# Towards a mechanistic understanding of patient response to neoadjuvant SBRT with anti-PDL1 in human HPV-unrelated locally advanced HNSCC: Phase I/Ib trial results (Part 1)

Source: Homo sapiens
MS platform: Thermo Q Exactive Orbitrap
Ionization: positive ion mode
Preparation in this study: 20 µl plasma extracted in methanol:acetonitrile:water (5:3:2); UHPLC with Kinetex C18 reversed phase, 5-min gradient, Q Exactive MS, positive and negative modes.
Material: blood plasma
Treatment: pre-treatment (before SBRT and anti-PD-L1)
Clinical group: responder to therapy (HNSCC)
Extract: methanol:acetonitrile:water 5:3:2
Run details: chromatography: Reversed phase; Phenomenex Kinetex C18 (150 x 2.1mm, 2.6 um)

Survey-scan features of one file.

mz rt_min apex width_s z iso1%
291.976 0.58 1.3e5 1 - -
93.025 0.58 1.1e5 3 - -
92.542 0.58 8.2e4 2 - -
332.948 0.58 3.2e5 1 - -
264.961 0.58 3.2e5 1 - -
300.915 0.58 3.1e5 1 - -
180.044 0.58 3.0e5 3 - -
396.885 0.58 3.0e5 1 - -
486.113 0.58 1.9e5 5 - -
124.544 0.58 1.7e5 3 - -
79.517 0.58 1.5e5 3 - -
336.912 0.58 1.5e5 1 - -
231.065 0.58 1.4e5 1 - -
182.902 0.58 1.2e5 2 - -
561.128 0.58 1.2e5 4 - -
101.459 0.58 1.2e5 3 - -
201.073 0.58 9.3e4 4 - -
606.864 0.59 3.3e5 1 - -
261.961 0.59 2.6e5 2 - -
674.851 0.59 2.4e5 1 - -
810.825 0.59 2.1e5 2 - -
318.937 0.59 1.6e5 1 - -
206.954 0.59 1.6e5 2 - -
111.538 0.59 1.5e5 3 - -
177.996 0.59 1.5e5 3 - -
130.492 0.59 1.5e5 3 - -
816.843 0.59 3.1e5 1 - -
730.839 0.59 2.9e5 1 - -
894.791 0.59 2.8e5 1 - -
798.826 0.59 2.7e5 1 - -
742.838 0.59 2.6e5 1 - -
662.851 0.59 2.3e5 1 - -
292.914 0.59 1.9e5 2 - -
372.883 0.59 1.7e5 2 - -
712.819 0.59 1.3e5 2 - -
719.839 0.59 1.3e5 2 - -
848.793 0.59 1.0e5 2 - -
748.855 0.60 3.4e5 2 - -
971.802 0.60 3.3e5 1 - -
309.130 0.60 2.8e5 7 - -
337.074 0.60 2.7e5 4 - -
440.870 0.60 2.6e5 2 - -
741.834 0.60 2.5e5 1 - -
775.828 0.60 2.5e5 1 - -
597.873 0.60 2.4e5 2 - -
884.830 0.60 2.3e5 2 - -
406.952 0.60 1.8e5 3 - -
870.324 0.60 1.8e5 1 - -
508.858 0.60 1.7e5 2 - -
911.802 0.60 1.7e5 1 - -
836.330 0.60 1.7e5 1 - -
576.845 0.60 1.7e5 1 - -
802.337 0.60 1.6e5 1 - -
877.809 0.60 1.6e5 1 - -
827.839 0.60 1.6e5 2 - -
700.355 0.60 1.4e5 1 - -
952.818 0.60 1.3e5 1 - -
666.362 0.60 1.3e5 1 - -
263.056 0.60 1.2e5 2 - -
151.005 0.60 1.0e5 5 - -
101.004 0.60 8.5e4 3 - -
937.809 0.60 3.2e5 2 - -
411.093 0.60 2.7e5 5 1 35
633.149 0.60 2.5e5 5 - -
474.940 0.60 2.3e5 3 - -
809.822 0.60 2.1e5 2 - -
531.013 0.60 2.1e5 2 - -
463.026 0.60 2.1e5 2 - -
634.150 0.60 1.7e5 2 1 62
843.816 0.60 1.7e5 1 - -
649.123 0.60 1.5e5 3 - -
395.039 0.60 1.4e5 2 - -
501.086 0.60 1.4e5 3 - -
427.067 0.60 1.2e5 2 - -
793.846 0.60 1.2e5 1 - -
268.961 0.60 1.1e5 3 - -
678.902 0.60 1.0e5 2 - -
746.889 0.60 1.0e5 2 - -
707.168 0.60 9.7e4 2 - -
652.973 0.60 9.6e4 2 - -
487.110 0.60 9.1e4 3 - -
187.013 0.60 8.2e4 3 - -
839.339 0.61 3.4e5 2 - -
301.141 0.61 3.1e5 5 - -
873.333 0.61 3.0e5 2 - -
161.128 0.61 2.8e5 3 - -
245.048 0.61 2.1e5 3 - -
259.064 0.61 2.1e5 2 - -
575.105 0.61 2.0e5 3 - -
516.998 0.61 1.8e5 2 - -
711.351 0.61 1.7e5 2 2 80
336.015 0.61 1.7e5 2 - -
584.985 0.61 1.5e5 2 - -
542.927 0.61 1.5e5 2 - -
449.010 0.61 1.5e5 2 - -
225.049 0.61 1.4e5 2 - -
228.878 0.61 1.4e5 2 - -
610.914 0.61 1.3e5 2 - -
286.952 0.61 1.2e5 2 - -
381.023 0.61 1.1e5 2 - -
